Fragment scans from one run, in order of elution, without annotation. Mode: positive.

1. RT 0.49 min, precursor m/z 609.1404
peak 69.0338 I=14 | peak 83.0492 I=14 | peak 85.0285 I=2 | peak 99.0440 I=7 | peak 111.0441 I=23 |
peak 129.0546 I=100 | peak 130.0579 I=5 | peak 171.0654 I=2 | peak 277.0911 I=12

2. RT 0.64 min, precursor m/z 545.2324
peak 50.9497 I=5 | peak 51.0755 I=5 | peak 70.9700 I=5 | peak 114.1088 I=7 | peak 120.8394 I=6 |
peak 140.0689 I=14 | peak 212.1058 I=5 | peak 219.1698 I=6 | peak 302.7085 I=6 | peak 342.1432 I=7 |
peak 425.1897 I=28 | peak 485.2086 I=30 | peak 545.2324 I=100

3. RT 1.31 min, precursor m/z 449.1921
peak 70.0653 I=6 | peak 140.0677 I=11 | peak 300.1579 I=5 | peak 306.1668 I=6 | peak 449.1921 I=100

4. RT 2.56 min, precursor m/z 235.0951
peak 56.9652 I=8 | peak 84.0808 I=5 | peak 129.0700 I=26 | peak 137.0596 I=14 | peak 145.0646 I=9 |
peak 149.0597 I=4 | peak 157.0648 I=59 | peak 158.0678 I=8 | peak 174.0676 I=15 | peak 175.0753 I=77 |
peak 176.0787 I=10 | peak 177.0543 I=12 | peak 177.0910 I=15 | peak 179.1065 I=11 | peak 187.0753 I=38 |
peak 188.0809 I=10 | peak 189.0909 I=100 | peak 190.0942 I=13 | peak 199.0755 I=5 | peak 205.0860 I=21 |
peak 217.0862 I=29 | peak 235.0943 I=56

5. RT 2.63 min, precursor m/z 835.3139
peak 70.0654 I=4 | peak 72.0809 I=9 | peak 84.0807 I=3 | peak 95.0490 I=3 | peak 121.0646 I=14 |
peak 123.0442 I=3 | peak 140.0686 I=3 | peak 151.0389 I=26 | peak 165.0546 I=100 | peak 193.0494 I=8 |
peak 207.0655 I=2 | peak 225.0776 I=4 | peak 271.0951 I=4 | peak 331.1157 I=3 | peak 345.1324 I=11 |
peak 346.8169 I=3 | peak 429.0940 I=4 | peak 429.1516 I=91 | peak 430.1568 I=19 | peak 590.4304 I=3 |
peak 596.0876 I=3 | peak 652.8918 I=2

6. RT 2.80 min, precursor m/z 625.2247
peak 70.0655 I=4 | peak 84.0809 I=4 | peak 86.0966 I=5 | peak 140.0684 I=2 | peak 167.0708 I=2 |
peak 175.0363 I=10 | peak 180.1020 I=3 | peak 189.0522 I=100 | peak 190.0564 I=12 | peak 205.0470 I=28 |
peak 206.0496 I=3 | peak 291.0760 I=3 | peak 428.1449 I=15 | peak 429.1522 I=2 | peak 625.2245 I=58

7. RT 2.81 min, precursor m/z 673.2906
peak 70.0654 I=2 | peak 163.0604 I=5 | peak 180.1019 I=5 | peak 204.0634 I=2 | peak 205.0703 I=8 |
peak 285.1594 I=5 | peak 329.1471 I=6 | peak 343.1655 I=32 | peak 344.1732 I=100 | peak 345.1759 I=18 |
peak 361.1159 I=16 | peak 362.1204 I=2 | peak 469.2548 I=4 | peak 501.1868 I=9 | peak 548.2051 I=5 |
peak 641.2567 I=12 | peak 673.2898 I=21

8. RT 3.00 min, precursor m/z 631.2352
peak 70.0655 I=11 | peak 137.0598 I=68 | peak 145.0649 I=16 | peak 151.0394 I=13 | peak 165.0544 I=12 |
peak 167.0705 I=35 | peak 173.0599 I=39 | peak 175.0755 I=12 | peak 181.0494 I=100 | peak 187.0755 I=13 |
peak 203.0697 I=13 | peak 205.0855 I=11 | peak 217.0865 I=55 | peak 225.0752 I=21 | peak 233.0805 I=84 |
peak 245.0803 I=27 | peak 279.1017 I=16 | peak 301.1061 I=15 | peak 307.0952 I=23 | peak 339.1222 I=35 |
peak 369.1335 I=30 | peak 534.2206 I=20

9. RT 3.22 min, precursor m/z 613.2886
peak 126.0219 I=36 | peak 202.0837 I=17 | peak 208.0637 I=13 | peak 209.1326 I=13 | peak 213.1634 I=7 |
peak 227.1430 I=15 | peak 227.1780 I=6 | peak 313.1511 I=12 | peak 319.2416 I=24 | peak 321.1572 I=12 |
peak 325.1518 I=10 | peak 337.2521 I=46 | peak 338.2552 I=12 | peak 365.1471 I=64 | peak 366.1498 I=15 |
peak 462.2669 I=100 | peak 463.2701 I=32 | peak 480.2771 I=32 | peak 481.2813 I=10 | peak 490.2312 I=8 |
peak 498.2883 I=17 | peak 516.2986 I=6

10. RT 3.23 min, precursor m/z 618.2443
peak 131.0490 I=32 | peak 137.0595 I=27 | peak 148.0038 I=100 | peak 148.0733 I=10 | peak 151.0390 I=23 |
peak 161.0596 I=9 | peak 163.0753 I=20 | peak 167.0702 I=100 | peak 168.0739 I=13 | peak 175.0756 I=9 |
peak 179.0698 I=14 | peak 190.0832 I=13 | peak 202.0835 I=25 | peak 203.0697 I=14 | peak 207.0652 I=44 |
peak 219.0651 I=25 | peak 221.0807 I=45 | peak 341.1362 I=11 | peak 395.2548 I=27 | peak 484.2459 I=17 |
peak 502.2596 I=18 | peak 520.2697 I=27

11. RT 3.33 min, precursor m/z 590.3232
peak 72.0809 I=4 | peak 95.0855 I=2 | peak 107.0491 I=4 | peak 122.0268 I=23 | peak 137.0594 I=2 |
peak 149.0599 I=8 | peak 205.1346 I=3 | peak 206.1174 I=69 | peak 207.1203 I=7 | peak 220.1335 I=7 |
peak 277.1906 I=35 | peak 299.1747 I=100 | peak 343.1642 I=15 | peak 348.2073 I=3 | peak 422.2464 I=2 |
peak 424.2583 I=38 | peak 425.2563 I=10 | peak 442.2711 I=10 | peak 443.2744 I=3 | peak 464.2175 I=4 |
peak 466.2319 I=3 | peak 590.3199 I=8

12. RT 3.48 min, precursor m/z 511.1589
peak 81.0699 I=3 | peak 93.0697 I=6 | peak 107.0855 I=3 | peak 121.0647 I=100 | peak 122.0680 I=6 |
peak 137.0596 I=4 | peak 140.0686 I=2 | peak 151.0389 I=79 | peak 152.0424 I=7 | peak 159.1161 I=2 |
peak 181.0490 I=3 | peak 277.2154 I=4 | peak 411.2508 I=6 | peak 412.2541 I=19 | peak 413.2580 I=6

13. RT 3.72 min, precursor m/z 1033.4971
peak 54.9495 I=4 | peak 69.0704 I=5 | peak 74.9148 I=5 | peak 86.0965 I=6 | peak 137.0596 I=6 |
peak 167.0703 I=11 | peak 177.0553 I=6 | peak 337.2511 I=6 | peak 355.2638 I=42 | peak 356.2666 I=6 |
peak 373.2731 I=33 | peak 411.2241 I=5 | peak 413.2650 I=100 | peak 414.2674 I=37 | peak 421.8817 I=5 |
peak 429.2331 I=7 | peak 429.2969 I=19 | peak 466.3501 I=6 | peak 509.1916 I=7 | peak 527.1964 I=57 |
peak 528.2026 I=11

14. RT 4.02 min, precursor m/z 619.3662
peak 107.0492 I=3 | peak 135.0440 I=20 | peak 140.0681 I=3 | peak 213.0909 I=100 | peak 214.0945 I=11 |
peak 353.2462 I=5 | peak 371.2575 I=6 | peak 447.3489 I=3

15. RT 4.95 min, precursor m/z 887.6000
peak 413.2660 I=5 | peak 414.2690 I=2 | peak 415.2817 I=10 | peak 416.2859 I=2 | peak 495.3075 I=100 |
peak 496.3111 I=31

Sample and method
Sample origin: Mus musculus
Acquired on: Q Exactive
Study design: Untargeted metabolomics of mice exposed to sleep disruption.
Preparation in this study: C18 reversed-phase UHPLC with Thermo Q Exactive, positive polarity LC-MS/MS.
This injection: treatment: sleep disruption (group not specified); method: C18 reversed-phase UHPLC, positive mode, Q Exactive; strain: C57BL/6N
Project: ONR MouseStudy
Tags: Sleep disruption
Repository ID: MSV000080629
